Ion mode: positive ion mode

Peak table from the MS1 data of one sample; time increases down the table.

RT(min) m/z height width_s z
15.48 524.483 5.9e1 3 -
15.48 674.600 3.6e1 7 -
15.48 600.514 3.2e1 4 -
15.48 731.365 3.0e1 4 -
15.48 573.486 1.7e1 3 -
15.48 636.598 5.4e1 6 -
15.48 724.412 3.2e1 3 -
15.48 595.546 3.1e1 5 -
15.48 245.870 3.0e1 11 -
15.48 621.563 2.4e1 5 -
15.48 702.620 2.3e1 6 -
15.48 509.461 2.3e1 3 -
15.49 564.512 7.5e1 10 1
15.49 562.497 6.6e1 7 -
15.49 510.463 5.6e1 14 -
15.49 582.545 5.2e1 3 -
15.49 142.992 3.9e1 11 -
15.49 498.472 3.6e1 12 -
15.49 674.621 2.9e1 4 -
15.49 100.962 2.1e1 4 -
15.49 156.995 1.8e1 9 -
15.50 548.482 5.3e1 6 1
15.50 604.542 5.2e1 26 -
15.50 588.503 5.1e1 8 1
15.50 648.592 4.7e1 12 -
15.50 610.570 4.7e1 7 -
15.50 623.586 3.2e1 3 -
15.50 496.455 3.2e1 3 -
15.50 625.615 3.1e1 4 -
15.50 597.559 2.3e1 5 -
15.50 927.159 2.0e1 6 -
15.50 470.432 1.5e1 4 -
15.51 423.284 7.4e1 5 -
15.51 554.530 5.3e1 3 -
15.51 495.272 3.4e1 4 -
15.51 647.587 2.4e1 9 -
15.51 673.597 1.6e1 3 -
15.52 580.542 6.9e1 12 -
15.52 334.297 5.4e1 4 -
15.52 540.512 4.9e1 7 -
15.52 630.557 4.1e1 6 -
15.52 484.456 3.7e1 5 -
15.52 512.489 3.7e1 8 1
15.52 138.982 2.7e1 10 -
15.52 684.589 2.0e1 10 -
15.52 533.461 1.9e1 4 -
15.53 538.496 6.4e1 29 -
15.53 609.571 2.8e1 5 -
15.53 525.494 2.8e1 11 -
15.53 584.452 2.1e1 4 -
15.53 479.265 1.4e1 3 -
15.53 243.877 5.4e1 9 -
15.53 632.572 4.5e1 6 -
15.53 223.984 3.9e1 6 -
15.53 100.966 1.9e1 3 -
15.53 455.258 1.4e1 5 -
15.54 550.500 7.6e1 22 -
15.54 662.614 4.1e1 8 -
15.54 676.616 2.9e1 8 -
15.54 113.969 2.5e1 16 -
15.55 552.512 8.2e1 25 1
15.55 532.454 2.7e1 3 -
15.55 688.642 2.5e1 4 -
15.55 117.964 1.9e1 6 -
15.55 749.441 1.7e1 4 -
15.55 478.416 1.4e1 7 -
15.56 607.554 4.2e1 9 -
15.56 621.577 3.2e1 12 -
15.56 614.526 3.0e1 2 -
15.56 509.458 2.3e1 6 -
15.56 583.552 1.9e1 5 -
15.56 716.659 1.5e1 5 -
15.57 596.572 4.9e1 7 -
15.57 526.490 4.7e1 5 -
15.57 551.506 4.2e1 5 -
15.57 690.645 2.4e1 7 -
15.57 625.607 2.2e1 6 -
15.57 659.576 1.7e1 4 -
15.58 620.566 5.8e1 15 -
15.58 522.473 5.7e1 18 -
15.58 453.768 2.7e1 6 -
15.58 646.572 3.9e1 4 -
15.58 537.486 3.2e1 10 -
15.58 637.608 3.0e1 3 -
15.58 518.435 2.7e1 12 -
15.58 521.462 1.6e1 5 -
15.59 594.554 6.1e1 9 -
15.59 497.458 2.4e1 13 -
15.59 561.495 2.4e1 6 -
15.59 639.614 1.7e1 6 -
15.60 576.511 7.3e1 19 -
15.60 524.490 6.2e1 6 -
15.60 633.369 5.2e1 5 -
15.60 615.362 5.1e1 5 -
15.60 574.495 4.8e1 16 -
15.60 628.538 3.2e1 6 -
15.60 644.556 3.2e1 7 -
15.60 558.452 2.5e1 5 -
15.60 284.901 2.4e1 4 -
15.60 315.178 2.0e1 5 -
15.60 639.376 1.6e1 4 -
15.61 590.528 6.4e1 17 -
15.61 633.378 6.4e1 5 -
15.61 604.534 6.2e1 4 -
15.61 618.543 5.2e1 5 -
15.61 482.452 2.5e1 6 -
15.61 435.260 2.4e1 4 -
15.61 612.612 1.9e1 4 -
15.61 570.562 1.8e1 3 -
15.61 466.410 1.5e1 4 -
15.62 548.476 5.4e1 6 -
15.62 144.987 5.3e1 8 -
15.62 546.469 3.7e1 5 -
15.62 142.995 2.7e1 7 -
15.62 673.367 2.7e1 5 -
15.62 381.220 2.1e1 5 -
15.62 500.487 1.9e1 5 -
15.62 765.418 1.4e1 5 -
15.63 564.513 8.1e1 5 -
15.63 636.590 5.5e1 6 -
15.63 624.607 4.7e1 4 -
15.63 563.493 4.1e1 4 -
15.63 663.610 3.1e1 5 -
15.63 827.430 2.4e1 4 -
15.63 504.415 1.8e1 4 -
15.63 241.882 1.7e1 3 -
15.63 114.018 1.6e1 6 -
15.63 480.429 1.6e1 3 -
15.63 705.638 1.5e1 9 -
15.64 633.567 2.6e1 4 -
15.64 659.570 1.6e1 4 -
15.64 548.486 5.3e1 6 -
15.64 526.501 5.0e1 5 -
15.64 574.501 4.8e1 4 -
15.64 520.452 4.6e1 7 -
15.64 560.482 4.1e1 3 -
15.64 638.601 3.9e1 5 -
15.64 551.495 3.1e1 4 -
15.64 541.516 2.8e1 13 -
15.64 136.023 1.6e1 7 -
15.65 140.997 6.5e1 9 -
15.65 646.587 5.3e1 8 -
15.65 658.583 3.8e1 7 -
15.65 558.465 2.7e1 7 -
15.65 684.608 2.4e1 8 -
15.66 600.511 4.9e1 3 -
15.66 632.564 4.7e1 7 -
15.66 494.443 2.8e1 6 -
15.66 140.964 2.8e1 6 -
15.66 665.627 2.1e1 6 -
15.67 604.539 6.6e1 4 -
15.67 338.326 4.8e1 8 -
15.67 676.617 3.6e1 4 -
15.67 628.545 3.3e1 4 -
15.67 706.668 2.1e1 6 -
15.67 103.964 1.5e1 9 -
15.68 510.468 4.6e1 6 -
15.68 672.585 3.0e1 4 -
15.68 441.277 2.2e1 7 -
15.69 531.373 7.4e1 5 -
15.69 186.977 4.3e1 8 -
15.69 506.437 2.5e1 9 -
15.69 561.485 2.3e1 4 -
15.69 524.489 5.9e1 6 -
15.69 582.549 5.9e1 12 -
15.69 638.615 4.6e1 4 -
15.69 567.534 3.9e1 5 -
15.69 623.581 3.5e1 14 -
15.69 215.125 1.9e1 5 -
15.69 497.454 1.9e1 4 -
15.70 365.255 5.6e1 5 -
15.70 112.520 5.3e1 15 -
15.70 512.492 4.4e1 8 -
15.70 605.537 4.2e1 14 -
15.70 661.611 2.5e1 6 -
15.70 631.571 2.2e1 3 -
15.70 937.490 1.8e1 3 -
15.71 577.506 3.5e1 13 -
15.71 633.576 2.5e1 4 -
15.71 165.990 2.3e1 5 -
15.72 522.465 4.5e1 4 -
15.72 145.955 3.2e1 5 -
15.72 644.572 3.0e1 7 -
15.72 692.634 2.8e1 6 -
15.72 706.645 2.4e1 5 -
15.72 507.253 2.2e1 3 -
15.72 509.446 2.0e1 5 -
15.72 470.438 1.6e1 4 -
15.72 478.398 1.5e1 5 -
15.72 114.022 1.5e1 5 -
15.73 538.501 7.9e1 12 -
15.73 620.574 6.0e1 8 -
15.73 553.504 4.4e1 7 -
15.73 549.480 3.6e1 10 -
15.73 619.546 3.4e1 6 -
15.73 496.456 3.4e1 3 -
15.73 688.618 3.1e1 5 -
15.73 583.560 3.0e1 6 -
15.73 698.617 2.0e1 7 -
15.73 732.667 1.5e1 5 -
15.73 654.536 1.4e1 5 -
15.74 592.542 7.0e1 10 -
15.74 540.511 6.0e1 6 -
15.74 624.597 4.7e1 7 -
15.74 494.434 3.1e1 5 -
15.74 273.152 2.0e1 4 -
15.74 783.518 1.4e1 5 -
15.75 594.560 7.0e1 18 -
15.75 610.571 5.5e1 4 -
15.75 560.482 4.4e1 4 -
15.75 660.594 4.2e1 8 -
15.75 579.522 4.1e1 9 -
15.75 533.459 2.0e1 6 -
15.75 677.632 1.9e1 8 -
15.75 103.964 1.7e1 3 -
15.75 567.315 1.5e1 3 -
15.75 646.583 6.0e1 4 -
15.75 649.586 4.0e1 4 -
15.75 482.436 3.2e1 11 -
15.76 562.499 7.0e1 18 -
15.76 616.533 5.4e1 10 -
15.76 140.996 5.3e1 22 -
15.76 591.528 4.8e1 8 -
15.76 637.586 3.8e1 4 -
15.76 652.624 3.5e1 5 -
15.76 631.550 2.8e1 7 -
15.76 673.600 2.0e1 8 -
15.76 470.450 1.5e1 5 -
15.77 554.535 7.4e1 5 -
15.77 602.519 5.9e1 11 -
15.77 526.502 4.7e1 5 -
15.77 970.523 2.8e1 4 -
15.77 672.608 2.7e1 4 -
15.77 471.220 2.1e1 8 -
15.78 354.176 8.2e1 4 -
15.78 576.509 7.7e1 9 -
15.78 536.486 6.9e1 9 1
15.78 590.522 6.6e1 11 -
15.78 141.988 4.7e1 5 -
15.78 406.308 4.1e1 8 -
15.78 635.585 4.0e1 12 -
15.78 674.611 3.8e1 13 -
15.78 678.632 3.7e1 8 -
15.78 608.383 3.7e1 3 -
15.78 546.451 3.4e1 6 -
15.78 561.484 2.9e1 8 -
15.78 615.530 2.7e1 10 -
15.78 666.657 2.7e1 4 -
15.78 686.619 2.5e1 5 -
15.78 804.479 1.4e1 7 -
15.79 622.583 7.7e1 30 -
15.79 664.621 4.5e1 8 -
15.79 581.548 4.4e1 10 -
15.79 551.501 4.3e1 8 -
15.79 223.984 3.9e1 12 -
15.79 628.537 3.8e1 4 -
15.79 609.572 3.8e1 11 -
15.79 293.237 3.2e1 4 -
15.79 245.876 2.3e1 5 -
15.79 927.161 2.3e1 3 -
15.79 449.125 1.6e1 3 -
15.80 567.526 5.7e1 12 -
15.80 529.344 5.4e1 10 -
15.80 593.542 4.9e1 5 -
15.80 534.463 4.8e1 6 -
15.80 565.506 4.6e1 15 -
15.80 644.571 4.3e1 6 -
15.80 563.497 4.1e1 11 -
15.80 548.486 5.6e1 9 -
15.80 638.605 4.8e1 4 1
15.80 600.512 4.1e1 9 -
15.80 589.509 3.5e1 7 -
15.80 145.959 3.4e1 6 -
15.80 537.481 3.1e1 8 -
15.80 684.596 2.5e1 5 -
15.80 513.478 2.0e1 3 -
15.80 1167.572 1.4e1 6 -
15.81 413.246 3.9e1 11 -
15.81 672.593 3.4e1 9 -
15.81 675.598 2.9e1 5 -
15.81 556.523 2.9e1 5 -
15.81 110.023 2.8e1 13 -
15.82 552.512 7.9e1 12 1
15.82 568.538 6.3e1 11 -
15.82 182.963 4.5e1 5 -
15.82 526.501 4.4e1 5 -
15.82 591.518 3.8e1 6 -
15.82 704.651 3.6e1 6 -
15.82 559.459 2.4e1 4 -
15.83 607.563 3.6e1 5 -
15.83 642.559 3.6e1 6 -
15.83 496.461 3.1e1 8 -
15.84 610.584 5.7e1 4 -
15.84 607.550 4.7e1 14 -
15.84 676.619 4.0e1 6 -
15.84 532.447 2.8e1 6 -
15.84 165.993 2.0e1 4 -
15.84 717.655 1.7e1 6 -
15.84 457.246 1.5e1 5 -
15.85 593.550 5.3e1 4 -
15.85 660.598 5.2e1 6 -
15.85 577.514 4.4e1 4 -
15.85 614.522 3.9e1 9 -
15.85 718.661 2.8e1 3 -
15.85 338.327 2.7e1 6 -
15.85 494.436 2.7e1 3 -
15.85 670.574 2.3e1 4 -
15.86 618.554 6.8e1 22 -
15.86 509.385 3.0e1 5 -
15.86 714.637 2.7e1 4 -
15.86 633.384 2.0e1 8 -
15.86 470.443 1.8e1 2 -
15.86 568.545 6.7e1 6 -
15.86 599.378 5.7e1 6 -
15.86 485.315 5.2e1 6 -
15.86 692.641 3.6e1 6 -
15.86 512.485 3.6e1 6 -
15.86 101.512 2.1e1 9 -
15.86 665.634 2.0e1 4 -
15.86 616.355 1.9e1 5 -
15.87 538.495 7.3e1 8 -
15.87 602.531 5.7e1 6 -
15.87 579.530 5.0e1 16 -
15.87 520.454 3.7e1 4 -
15.87 186.976 3.2e1 4 -
15.87 545.429 1.6e1 4 -
15.88 644.556 6.0e1 7 -
15.88 380.189 5.4e1 5 -
15.88 383.254 2.9e1 5 -
15.88 301.143 2.2e1 4 -
15.89 650.602 6.0e1 12 -
15.89 588.507 5.4e1 25 -
15.89 600.369 3.8e1 7 -
15.89 569.559 3.3e1 5 -
15.89 617.542 3.0e1 4 -
15.89 661.605 2.9e1 4 -
15.89 273.162 2.8e1 6 -
15.89 523.472 2.5e1 13 -
15.89 822.462 2.1e1 4 -
15.89 712.639 1.8e1 4 -
15.89 421.312 1.7e1 4 -
15.90 441.288 6.9e1 9 -
15.90 610.574 5.9e1 4 -
15.90 646.576 5.8e1 6 -
15.90 630.552 5.2e1 8 -
15.90 553.509 4.2e1 9 -
15.90 141.961 2.6e1 4 -
15.90 378.195 2.2e1 4 -
15.91 592.545 7.9e1 4 -
15.91 565.517 5.3e1 25 -
15.91 621.556 3.8e1 6 -
15.91 676.629 3.5e1 3 -
15.91 678.648 3.3e1 4 -
15.91 615.514 2.4e1 5 -
15.91 547.462 2.1e1 6 -
15.91 492.415 1.8e1 7 -
15.91 101.012 1.5e1 4 -
15.91 582.557 6.2e1 21 -
15.91 624.594 5.2e1 8 -
15.91 638.604 4.8e1 5 -
15.91 229.138 2.2e1 7 -
15.91 521.448 1.8e1 4 -
15.91 643.557 1.6e1 2 -
15.92 576.510 7.5e1 7 -
15.92 634.581 6.7e1 22 -
15.92 636.602 6.0e1 4 -
15.92 524.482 6.0e1 8 1
15.92 510.472 4.7e1 23 -
15.92 773.463 4.1e1 4 -
15.92 498.473 3.0e1 7 -
15.92 657.559 2.0e1 5 -
15.92 509.475 2.0e1 3 -
15.93 552.513 8.1e1 34 -
15.93 554.523 6.6e1 5 -
15.93 616.532 5.6e1 3 -
15.93 577.511 5.4e1 4 -
15.93 611.431 5.1e1 4 -
15.93 182.967 4.6e1 5 -
15.93 658.586 3.9e1 12 -
15.93 494.424 2.9e1 5 -
15.93 555.538 2.8e1 8 -
15.93 284.897 1.8e1 7 -
15.93 726.630 1.8e1 7 -
15.94 536.485 6.7e1 4 1
15.94 648.597 6.0e1 8 -
15.94 664.618 5.1e1 7 -
15.94 815.475 4.5e1 3 -
15.94 539.510 3.5e1 4 -
15.94 508.456 3.5e1 7 -
15.94 146.983 3.0e1 5 -
15.94 506.437 2.7e1 14 -
15.94 691.634 2.5e1 6 -
15.95 688.621 4.3e1 7 -
15.95 702.641 3.0e1 11 -
15.95 186.981 2.8e1 6 -
15.95 742.674 1.4e1 5 -
15.96 512.492 3.4e1 6 -
15.96 704.665 3.0e1 4 -
15.96 601.492 3.0e1 6 -
15.96 718.663 2.8e1 5 -
